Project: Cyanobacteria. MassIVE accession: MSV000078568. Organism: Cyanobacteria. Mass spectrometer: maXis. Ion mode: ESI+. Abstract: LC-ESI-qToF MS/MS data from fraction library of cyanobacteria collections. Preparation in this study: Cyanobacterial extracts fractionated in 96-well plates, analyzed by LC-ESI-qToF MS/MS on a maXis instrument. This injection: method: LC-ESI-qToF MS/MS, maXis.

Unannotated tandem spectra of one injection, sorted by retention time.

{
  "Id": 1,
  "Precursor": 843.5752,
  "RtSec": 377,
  "mass": [271.200,285.220,297.222,301.210,326.249,357.243,365.246,365.283,439.373,491.367,493.285,493.357,627.428,645.447,646.449,799.513,840.586,843.569],
  "h": [31,15,11,21,16,13,15,16,14,14,15,14,12,11,11,12,20,100]
}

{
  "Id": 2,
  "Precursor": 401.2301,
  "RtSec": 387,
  "mass": [178.097,179.068,180.073,217.119,219.097,259.129,273.146,274.155,285.146,303.152,313.138,315.155,321.239,355.186,383.221,385.234,399.211,401.229],
  "h": [8,41,8,8,13,10,9,12,10,10,21,11,14,19,14,16,30,100]
}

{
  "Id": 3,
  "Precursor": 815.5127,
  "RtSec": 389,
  "mass": [194.107,233.048,246.175,287.160,313.151,330.194,331.148,380.310,419.241,439.387,566.426,567.449,594.126,611.094,725.516,773.520,811.614,815.510],
  "h": [8,9,9,17,8,8,20,13,38,11,8,10,9,10,8,9,8,100]
}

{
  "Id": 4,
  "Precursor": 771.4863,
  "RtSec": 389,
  "mass": [106.072,150.099,200.106,205.009,207.100,211.069,211.115,219.092,273.147,275.131,361.159,383.227,421.650,499.103,615.411,617.151,718.553,771.488],
  "h": [9,9,8,9,9,9,9,9,11,8,9,8,8,13,8,8,9,100]
}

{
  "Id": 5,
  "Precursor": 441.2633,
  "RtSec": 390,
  "mass": [138.080,146.103,205.080,207.106,219.098,232.929,233.118,241.154,274.118,285.147,305.175,325.174,328.168,343.223,355.132,355.166,377.154,441.265],
  "h": [9,8,10,8,14,9,8,10,9,16,9,10,11,9,11,12,8,100]
}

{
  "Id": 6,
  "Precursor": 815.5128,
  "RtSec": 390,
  "mass": [192.088,219.099,244.992,287.157,329.175,331.152,359.161,360.327,371.164,380.311,402.232,419.240,420.247,618.318,633.399,644.407,812.595,815.511],
  "h": [8,9,7,9,8,12,7,7,7,13,8,36,8,7,9,7,7,100]
}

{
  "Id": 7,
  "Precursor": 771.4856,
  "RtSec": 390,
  "mass": [137.095,178.133,326.242,341.203,384.190,391.205,402.241,402.333,405.253,419.234,435.270,550.150,597.230,660.850,755.290,755.427,767.526,771.485],
  "h": [6,7,6,6,7,10,6,6,6,7,6,6,7,7,6,6,6,100]
}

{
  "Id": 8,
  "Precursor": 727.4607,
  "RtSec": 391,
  "mass": [145.063,205.123,251.127,253.089,329.240,367.206,405.261,409.120,419.308,431.239,519.236,526.248,534.788,633.029,684.335,692.502,714.244,727.456],
  "h": [6,7,7,8,6,7,11,8,6,6,7,7,7,8,7,7,6,100]
}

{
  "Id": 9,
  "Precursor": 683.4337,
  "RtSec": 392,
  "mass": [133.070,191.019,199.060,297.145,303.200,345.242,358.170,371.154,379.143,381.325,381.756,388.851,428.758,628.495,664.508,680.462,681.422,683.432],
  "h": [7,7,8,7,9,10,7,7,7,7,7,7,9,7,7,8,8,100]
}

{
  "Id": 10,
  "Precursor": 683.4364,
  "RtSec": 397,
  "mass": [167.084,214.111,276.122,287.164,345.236,367.208,371.160,371.218,375.258,523.766,597.322,598.339,675.910,679.480,680.482,680.517,681.493,683.433],
  "h": [1,1,1,1,1,1,2,1,1,1,1,1,1,2,1,1,2,100]
}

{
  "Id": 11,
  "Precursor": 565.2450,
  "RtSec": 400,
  "mass": [149.140,253.146,257.113,337.232,423.200,463.203,493.235,521.224,522.214,530.223,536.254,546.482,547.228,548.252,550.216,551.218,563.351,565.244],
  "h": [9,11,12,22,11,9,10,30,10,9,10,10,22,18,21,12,11,100]
}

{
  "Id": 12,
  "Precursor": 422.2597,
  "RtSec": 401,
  "mass": [177.088,179.066,209.110,219.103,221.115,222.122,233.111,247.124,248.135,275.160,287.152,291.126,331.146,333.165,387.248,419.242,419.267,420.276],
  "h": [17,26,14,15,100,15,21,16,17,43,17,15,13,17,15,14,25,20]
}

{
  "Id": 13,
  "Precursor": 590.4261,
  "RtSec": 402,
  "mass": [131.069,146.117,167.110,177.157,221.136,225.978,234.058,313.246,328.222,375.210,429.261,441.332,447.260,495.012,540.418,573.396,574.679,590.425],
  "h": [35,33,30,29,33,36,41,33,30,30,33,34,34,32,29,92,36,100]
}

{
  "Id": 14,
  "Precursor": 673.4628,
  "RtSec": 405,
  "mass": [151.036,177.133,179.006,188.079,191.072,192.123,247.146,332.273,337.234,338.234,341.207,343.215,359.217,360.217,361.234,487.807,502.296,641.404],
  "h": [11,9,9,11,8,9,9,9,58,18,16,15,100,25,26,9,9,12]
}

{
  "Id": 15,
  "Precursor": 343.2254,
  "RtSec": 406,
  "mass": [119.087,162.100,245.150,249.201,273.141,281.196,287.164,299.197,300.204,310.189,311.198,312.200,313.204,314.226,325.214,341.207,341.265,343.224],
  "h": [2,2,3,2,2,2,4,19,4,4,38,7,4,2,5,6,12,100]
}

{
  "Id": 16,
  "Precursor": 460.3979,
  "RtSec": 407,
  "mass": [115.080,127.036,144.104,162.083,163.116,194.051,201.107,243.121,283.172,315.179,337.155,345.244,395.215,403.200,424.770,441.314,456.845,460.395],
  "h": [12,13,14,12,12,14,12,18,15,13,21,12,12,16,14,17,13,100]
}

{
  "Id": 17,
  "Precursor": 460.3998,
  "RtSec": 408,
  "mass": [105.072,127.098,146.103,147.074,175.058,189.087,210.809,215.091,217.097,259.131,315.178,316.187,325.315,337.155,377.190,442.318,458.337,460.399],
  "h": [8,6,7,7,7,8,7,9,7,6,17,7,9,11,9,9,12,100]
}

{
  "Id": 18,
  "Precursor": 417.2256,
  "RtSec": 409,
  "mass": [175.073,207.097,218.126,219.099,259.131,273.144,285.146,287.162,291.120,302.148,313.211,319.221,331.147,337.233,371.183,385.233,386.240,417.223],
  "h": [27,40,30,61,31,32,26,23,61,61,23,23,63,54,54,86,29,100]
}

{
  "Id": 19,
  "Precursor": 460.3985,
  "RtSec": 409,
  "mass": [129.069,171.063,173.023,178.094,179.009,186.086,199.095,223.061,232.113,239.232,337.164,353.241,363.265,372.156,377.189,382.277,409.281,460.398],
  "h": [21,17,14,16,15,14,17,16,16,17,23,16,16,15,16,15,15,100]
}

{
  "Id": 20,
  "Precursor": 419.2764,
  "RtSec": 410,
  "mass": [137.058,219.098,229.077,231.100,233.116,247.127,251.087,275.125,287.158,291.121,302.150,319.225,331.152,338.239,385.236,386.233,387.244,419.276],
  "h": [6,18,6,6,8,5,5,8,7,19,7,8,23,6,10,10,7,100]
}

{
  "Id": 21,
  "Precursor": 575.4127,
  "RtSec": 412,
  "mass": [125.058,181.014,230.131,235.131,246.084,251.054,289.056,298.130,314.921,383.071,411.317,413.269,497.288,497.370,531.364,573.375,573.412,575.410],
  "h": [7,6,7,7,7,7,6,6,7,7,8,8,7,7,6,10,10,100]
}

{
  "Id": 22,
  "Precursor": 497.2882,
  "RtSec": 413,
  "mass": [143.076,155.147,267.170,313.142,367.183,381.200,395.211,410.240,411.249,419.185,429.245,449.189,480.254,489.955,491.899,494.554,495.293,497.288],
  "h": [7,7,7,11,8,8,11,8,7,7,7,11,7,7,7,7,12,100]
}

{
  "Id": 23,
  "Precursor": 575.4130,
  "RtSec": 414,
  "mass": [108.063,124.076,147.079,182.071,239.171,319.145,319.896,327.156,353.076,397.172,403.235,410.251,447.841,487.245,497.293,536.276,573.375,575.412],
  "h": [8,5,7,5,5,6,6,5,5,6,6,8,6,7,7,6,5,100]
}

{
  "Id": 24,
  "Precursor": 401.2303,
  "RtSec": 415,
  "mass": [105.031,178.096,179.067,201.081,219.101,229.121,261.154,273.107,274.151,313.143,314.136,315.159,357.193,368.064,386.251,399.252,399.308,401.231],
  "h": [6,7,7,6,10,19,6,13,12,32,7,15,7,7,6,16,100,77]
}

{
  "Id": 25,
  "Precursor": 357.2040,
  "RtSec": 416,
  "mass": [124.049,131.087,135.047,155.080,158.996,190.090,228.113,229.087,229.129,231.186,245.115,251.237,257.120,271.126,280.702,355.186,355.215,355.282],
  "h": [10,7,6,6,6,8,37,10,11,6,6,7,8,8,7,10,6,100]
}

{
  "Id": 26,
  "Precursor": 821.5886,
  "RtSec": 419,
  "mass": [343.223,344.232,380.314,381.316,439.390,455.384,565.441,567.441,568.441,606.498,622.490,663.490,664.490,717.540,773.533,775.533,819.572,821.588],
  "h": [29,10,21,9,28,19,8,21,10,8,8,30,12,9,8,12,14,100]
}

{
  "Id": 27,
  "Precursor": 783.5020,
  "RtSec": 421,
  "mass": [126.988,179.066,180.069,309.204,310.209,311.256,312.262,313.327,339.161,353.180,380.317,382.217,421.254,465.169,465.261,466.264,497.286,498.288],
  "h": [13,36,14,81,21,78,14,11,12,12,12,15,15,14,30,14,100,31]
}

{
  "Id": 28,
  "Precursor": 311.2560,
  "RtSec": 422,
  "mass": [107.964,111.118,137.137,164.142,177.125,179.067,180.070,197.079,205.157,236.167,255.094,268.170,270.280,273.120,291.190,309.125,309.200,311.255],
  "h": [3,3,3,3,4,45,7,3,5,3,3,4,3,3,5,6,16,100]
}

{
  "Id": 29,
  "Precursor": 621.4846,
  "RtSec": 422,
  "mass": [109.104,117.074,153.126,195.056,218.948,284.284,289.114,301.218,338.334,380.314,381.321,439.387,440.389,445.116,546.240,551.131,619.438,621.483],
  "h": [7,7,7,6,8,7,6,7,7,24,15,9,9,6,8,7,41,100]
}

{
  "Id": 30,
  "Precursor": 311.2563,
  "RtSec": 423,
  "mass": [121.064,177.126,179.067,180.083,185.148,224.111,242.134,245.114,267.912,282.037,288.105,309.112,309.203,309.243,311.255],
  "h": [6,4,12,7,4,5,8,5,6,5,5,4,5,5,100]
}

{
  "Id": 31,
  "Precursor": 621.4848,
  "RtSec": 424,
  "mass": [116.070,185.126,220.042,232.137,242.940,247.246,258.267,275.164,284.214,346.799,380.312,381.318,385.186,395.155,439.392,508.978,619.435,621.486],
  "h": [7,7,8,7,8,8,7,7,7,7,40,19,7,7,14,7,67,100]
}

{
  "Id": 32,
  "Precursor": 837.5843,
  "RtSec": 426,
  "mass": [116.067,298.275,380.315,381.318,439.389,440.394,455.388,497.285,567.438,568.441,569.433,607.469,621.483,622.490,679.481,680.495,833.552,837.583],
  "h": [9,6,22,10,40,25,17,7,56,22,6,8,19,11,14,8,7,100]
}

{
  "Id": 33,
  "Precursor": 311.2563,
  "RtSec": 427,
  "mass": [111.080,116.105,121.061,133.107,149.094,179.150,182.108,189.164,195.134,231.123,252.113,270.316,277.216,292.698,308.889,309.132,309.246,311.256],
  "h": [5,5,5,5,4,6,4,4,11,4,5,5,5,5,4,5,5,100]
}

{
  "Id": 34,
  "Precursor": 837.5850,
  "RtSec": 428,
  "mass": [380.317,381.322,439.389,440.396,455.384,511.414,565.465,567.436,568.435,607.462,608.467,621.483,623.485,679.490,680.490,803.572,835.568,837.583],
  "h": [11,4,17,6,8,5,4,27,14,10,6,10,4,7,4,5,5,100]
}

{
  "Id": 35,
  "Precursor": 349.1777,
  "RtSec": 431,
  "mass": [131.080,151.100,160.120,163.113,200.027,207.141,221.053,222.117,235.130,271.320,278.148,287.181,291.148,296.878,333.278,347.174,347.254,349.177],
  "h": [7,8,7,8,9,15,10,9,10,8,8,8,13,7,9,7,8,100]
}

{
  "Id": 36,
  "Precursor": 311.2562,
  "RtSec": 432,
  "mass": [116.114,125.031,138.066,157.102,179.061,188.024,191.088,211.086,221.145,291.195,294.246,295.121,309.125,309.203,309.317,311.255],
  "h": [7,5,5,5,4,5,7,5,5,7,6,5,8,40,5,100]
}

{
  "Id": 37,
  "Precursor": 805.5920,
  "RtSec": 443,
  "mass": [158.963,265.252,380.311,381.317,439.384,440.391,441.389,455.380,511.415,567.430,568.433,720.536,757.523,759.554,801.541,802.565,803.580,805.589],
  "h": [7,9,43,8,66,30,8,24,14,19,10,9,13,18,9,16,100,94]
}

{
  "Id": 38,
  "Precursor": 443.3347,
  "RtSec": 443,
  "mass": [145.006,159.079,162.103,205.080,212.091,215.084,225.123,247.128,254.148,301.173,313.112,315.172,331.147,331.711,340.196,377.225,390.737,443.334],
  "h": [9,7,9,7,7,7,8,9,8,7,7,9,8,8,7,7,6,100]
}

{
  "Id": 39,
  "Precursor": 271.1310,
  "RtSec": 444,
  "mass": [97.064,115.981,123.118,141.120,143.114,149.104,155.078,185.093,193.090,212.125,213.918,218.204,223.186,225.084,231.062,235.207,248.127,271.127],
  "h": [43,43,46,52,45,54,42,41,41,41,67,44,41,49,60,55,42,100]
}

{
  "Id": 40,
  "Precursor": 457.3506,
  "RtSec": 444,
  "mass": [187.149,210.156,213.092,234.125,247.246,272.138,272.223,304.168,317.249,321.247,324.196,325.197,359.206,406.231,454.305,454.796,455.277,457.349],
  "h": [9,7,8,10,8,8,8,7,7,10,8,8,7,7,7,10,7,100]
}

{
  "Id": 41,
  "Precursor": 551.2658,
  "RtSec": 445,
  "mass": [163.085,199.110,211.118,213.130,235.131,238.995,297.176,334.304,357.209,409.237,421.234,464.229,492.265,506.278,533.253,533.284,548.396,551.265],
  "h": [8,9,10,8,10,8,8,8,8,8,10,7,8,8,10,16,8,100]
}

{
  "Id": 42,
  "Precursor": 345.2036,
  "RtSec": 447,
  "mass": [127.035,147.995,148.119,159.079,207.006,208.138,212.099,229.187,236.078,248.130,257.209,276.943,307.680,311.803,327.234,329.247,343.224,345.203],
  "h": [4,5,3,3,3,3,3,3,4,3,4,3,4,4,6,5,17,100]
}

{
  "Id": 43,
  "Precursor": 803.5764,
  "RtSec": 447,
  "mass": [135.130,144.106,151.150,161.098,219.104,241.160,243.061,380.316,381.316,439.391,440.386,441.401,555.489,567.441,607.483,757.544,801.556,803.575],
  "h": [12,12,14,11,11,11,11,17,31,23,11,20,11,13,16,13,26,100]
}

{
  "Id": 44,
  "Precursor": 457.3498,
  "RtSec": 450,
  "mass": [107.087,131.085,149.135,157.099,199.150,258.200,276.125,299.235,301.197,316.236,321.079,352.224,354.249,357.240,367.248,424.782,455.799,457.349],
  "h": [8,14,8,7,9,7,7,7,8,7,9,7,12,7,9,9,7,100]
}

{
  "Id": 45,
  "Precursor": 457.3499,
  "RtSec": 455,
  "mass": [119.090,232.741,239.001,241.151,285.151,302.179,313.270,314.176,319.199,343.230,358.106,361.225,387.228,394.187,398.283,425.332,455.366,457.350],
  "h": [8,9,9,8,9,9,9,9,8,8,9,8,7,10,7,8,8,100]
}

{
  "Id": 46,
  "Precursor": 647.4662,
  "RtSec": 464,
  "mass": [117.073,199.110,235.139,241.169,247.168,277.109,309.127,327.226,337.236,341.181,342.182,343.182,344.705,345.289,347.195,348.195,645.372,647.464],
  "h": [9,8,10,7,8,7,6,7,14,16,19,11,6,8,100,23,7,20]
}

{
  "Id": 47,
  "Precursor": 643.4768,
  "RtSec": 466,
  "mass": [137.058,145.102,219.139,299.204,303.221,319.222,330.068,337.227,341.175,342.179,345.245,347.197,350.180,391.246,608.293,629.469,641.482,643.476],
  "h": [2,3,3,3,3,5,3,3,9,3,4,4,2,3,3,4,3,100]
}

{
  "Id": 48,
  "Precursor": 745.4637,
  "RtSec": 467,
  "mass": [167.067,179.067,218.127,219.098,253.155,258.155,259.130,270.157,299.165,300.158,347.200,367.224,383.218,385.234,386.235,387.231,427.157,745.466],
  "h": [4,27,4,7,4,4,11,5,7,3,7,8,5,100,33,6,3,6]
}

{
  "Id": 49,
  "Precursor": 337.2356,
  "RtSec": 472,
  "mass": [110.032,149.095,194.127,195.132,207.099,208.103,221.115,223.129,235.130,236.132,237.136,251.163,263.161,319.222,320.220,335.207,335.255,337.234],
  "h": [9,8,6,5,54,6,5,8,100,11,5,7,13,12,4,6,31,68]
}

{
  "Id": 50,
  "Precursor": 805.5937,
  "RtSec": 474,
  "mass": [265.252,380.316,381.315,439.390,440.392,441.391,455.385,511.404,565.463,566.471,607.471,608.471,647.506,648.511,649.515,701.551,803.576,805.592],
  "h": [12,30,18,42,9,8,18,16,9,10,27,13,13,10,10,15,24,100]
}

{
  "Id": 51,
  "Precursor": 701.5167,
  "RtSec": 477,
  "mass": [109.105,137.062,222.114,259.212,260.190,293.138,299.156,302.158,369.303,377.804,385.237,386.228,399.253,543.885,652.928,688.778,697.403,701.513],
  "h": [5,5,5,4,5,4,6,7,5,5,11,5,5,4,5,5,5,100]
}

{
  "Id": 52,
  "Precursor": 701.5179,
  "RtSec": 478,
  "mass": [144.063,218.130,259.131,281.207,304.237,337.229,369.241,373.233,374.245,375.251,385.234,391.243,421.241,430.905,436.229,488.264,489.972,701.515],
  "h": [2,2,2,4,2,3,2,2,4,2,3,3,2,2,2,2,2,100]
}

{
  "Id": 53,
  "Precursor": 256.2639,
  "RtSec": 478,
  "mass": [110.059,111.082,116.107,131.979,172.173,187.154,190.164,194.198,201.101,215.034,223.111,254.246,256.263],
  "h": [3,4,3,4,3,4,3,4,3,3,3,4,100]
}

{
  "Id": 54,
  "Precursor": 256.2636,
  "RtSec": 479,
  "mass": [102.091,121.105,177.096,179.182,179.958,181.086,197.051,201.109,216.924,219.216,225.084,231.050,237.162,237.192,238.187,240.107,250.937,256.263],
  "h": [3,3,3,3,4,3,3,3,3,3,3,3,3,3,3,4,3,100]
}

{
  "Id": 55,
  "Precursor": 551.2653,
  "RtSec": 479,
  "mass": [147.081,237.153,285.094,337.237,375.201,419.226,464.290,476.254,488.256,490.329,494.262,523.225,524.279,528.995,533.256,534.255,549.305,551.261],
  "h": [10,11,9,9,9,10,11,12,9,10,9,8,11,9,18,12,9,100]
}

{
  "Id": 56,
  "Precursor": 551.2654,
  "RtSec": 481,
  "mass": [48.009,165.168,288.928,297.231,330.194,347.217,438.048,460.222,464.223,478.240,479.232,516.211,519.222,522.228,522.288,533.254,534.251,551.261],
  "h": [12,13,13,9,9,11,9,20,14,10,13,9,10,10,15,31,13,100]
}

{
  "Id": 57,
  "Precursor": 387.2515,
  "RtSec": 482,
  "mass": [135.078,178.095,179.071,204.111,217.120,219.097,221.112,257.151,258.160,259.162,261.148,275.163,287.162,299.162,300.168,301.172,369.241,387.250],
  "h": [8,6,6,21,39,6,10,5,100,30,14,12,10,65,13,7,15,82]
}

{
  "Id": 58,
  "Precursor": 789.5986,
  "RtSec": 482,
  "mass": [380.316,381.321,439.392,440.389,455.385,511.417,512.420,566.464,567.436,568.445,607.462,608.470,609.464,703.525,743.559,744.571,787.586,789.597],
  "h": [33,12,47,12,11,15,8,7,8,7,17,12,6,8,19,14,10,100]
}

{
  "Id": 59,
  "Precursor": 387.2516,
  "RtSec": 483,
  "mass": [178.097,181.083,204.112,217.121,218.127,221.116,257.151,258.160,259.163,261.147,275.162,287.163,299.163,300.164,301.175,369.242,370.246,387.251],
  "h": [5,5,9,45,9,5,8,100,19,4,11,5,78,23,4,11,6,68]
}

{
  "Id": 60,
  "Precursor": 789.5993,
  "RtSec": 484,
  "mass": [265.249,380.316,381.317,439.389,440.391,455.383,511.410,567.436,569.440,607.467,608.472,647.496,703.518,725.533,743.553,744.566,787.584,789.598],
  "h": [9,43,23,30,11,18,13,21,8,9,11,9,11,8,19,7,11,100]
}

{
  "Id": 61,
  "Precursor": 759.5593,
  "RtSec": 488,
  "mass": [124.043,149.097,167.002,171.802,235.134,245.117,324.175,372.189,372.277,379.144,379.221,385.239,411.265,417.261,465.453,517.225,540.599,759.558],
  "h": [6,7,7,6,7,7,6,8,7,7,6,7,7,11,6,6,9,100]
}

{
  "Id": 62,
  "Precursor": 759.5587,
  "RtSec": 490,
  "mass": [121.027,146.108,247.141,258.991,320.032,327.113,345.252,356.214,369.240,371.258,380.311,381.220,387.251,405.260,412.251,491.397,757.602,759.562],
  "h": [7,7,11,7,8,7,7,7,10,10,7,7,26,12,7,8,11,100]
}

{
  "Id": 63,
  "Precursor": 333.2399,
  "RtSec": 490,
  "mass": [129.069,143.083,169.104,175.148,178.195,185.132,189.170,197.136,215.143,243.209,267.213,275.202,285.222,286.225,313.275,315.197,331.263,333.239],
  "h": [11,10,12,9,12,12,10,10,17,19,12,16,15,11,22,10,41,100]
}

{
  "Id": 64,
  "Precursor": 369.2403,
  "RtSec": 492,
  "mass": [162.014,173.138,189.128,213.159,259.126,260.209,266.849,297.193,299.191,303.183,307.272,321.161,321.675,324.224,328.168,367.194,367.229,369.240],
  "h": [3,3,5,3,3,3,3,3,4,3,5,3,3,5,3,5,8,100]
}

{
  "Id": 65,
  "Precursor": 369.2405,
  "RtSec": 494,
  "mass": [131.087,154.964,185.061,197.101,202.110,215.113,219.113,264.180,267.135,269.152,286.222,301.189,305.137,321.247,331.255,356.770,367.225,369.241],
  "h": [2,2,2,2,2,3,2,3,2,4,2,5,2,2,2,3,10,100]
}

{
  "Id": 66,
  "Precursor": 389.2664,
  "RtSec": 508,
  "mass": [178.099,179.071,219.093,223.129,258.150,259.167,260.174,261.178,289.180,292.164,301.178,302.180,331.258,371.257,372.259,385.287,387.250,389.264],
  "h": [8,10,13,7,7,19,83,15,23,15,76,26,7,30,8,12,18,100]
}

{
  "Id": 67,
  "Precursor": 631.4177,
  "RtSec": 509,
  "mass": [121.068,127.046,157.097,169.048,176.078,203.052,263.128,305.167,339.246,339.338,394.361,411.356,495.211,563.923,613.405,614.403,629.202,631.418],
  "h": [9,9,9,8,8,54,14,11,7,10,9,14,8,9,28,19,8,100]
}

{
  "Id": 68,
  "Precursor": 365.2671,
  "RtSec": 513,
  "mass": [123.040,137.058,148.089,149.095,193.120,194.126,207.136,222.159,237.148,251.160,252.162,263.161,264.160,279.226,312.119,347.255,348.256,365.264],
  "h": [11,8,9,32,10,8,6,37,9,19,6,51,17,7,6,12,7,100]
}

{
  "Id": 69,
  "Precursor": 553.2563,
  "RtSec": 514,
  "mass": [141.000,157.067,161.099,188.111,213.130,214.008,226.948,229.245,235.159,271.928,273.098,287.050,291.097,316.060,429.089,550.312,550.607,553.254],
  "h": [7,9,8,8,7,6,6,8,6,6,7,6,9,8,6,7,6,100]
}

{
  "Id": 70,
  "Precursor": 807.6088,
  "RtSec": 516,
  "mass": [226.951,294.946,357.233,365.265,376.317,380.314,381.320,400.161,439.385,455.392,565.463,567.442,568.432,621.486,661.520,741.495,805.595,807.607],
  "h": [14,7,7,8,6,23,9,7,11,14,7,16,11,8,9,8,18,100]
}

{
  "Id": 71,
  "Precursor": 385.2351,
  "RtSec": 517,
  "mass": [123.041,179.069,193.083,201.089,203.097,204.112,215.105,218.128,219.100,231.096,246.125,259.132,273.159,302.149,303.156,330.328,383.263,385.236],
  "h": [8,13,12,15,8,13,10,24,8,10,10,33,18,51,12,9,14,100]
}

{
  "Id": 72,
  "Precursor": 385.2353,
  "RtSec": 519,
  "mass": [115.018,178.096,179.069,194.795,202.092,203.093,218.131,231.143,246.114,259.131,261.146,302.149,303.153,304.154,313.140,383.252,383.294,385.235],
  "h": [7,8,9,6,18,7,24,9,8,12,8,56,10,8,6,16,9,100]
}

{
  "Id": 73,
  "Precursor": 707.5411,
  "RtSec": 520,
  "mass": [110.032,177.124,194.128,235.130,236.131,263.158,291.946,319.266,333.199,365.176,365.266,366.271,366.388,367.271,369.272,462.833,690.334,707.539],
  "h": [13,7,8,50,13,7,5,5,4,4,100,20,4,10,8,5,5,5]
}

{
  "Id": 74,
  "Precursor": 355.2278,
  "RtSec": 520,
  "mass": [176.044,177.003,242.252,273.252,274.191,285.689,288.920,291.902,299.193,309.152,313.292,314.307,316.194,331.299,332.302,352.295,353.272,355.229],
  "h": [4,4,4,4,4,4,6,6,5,5,6,5,4,20,6,5,6,100]
}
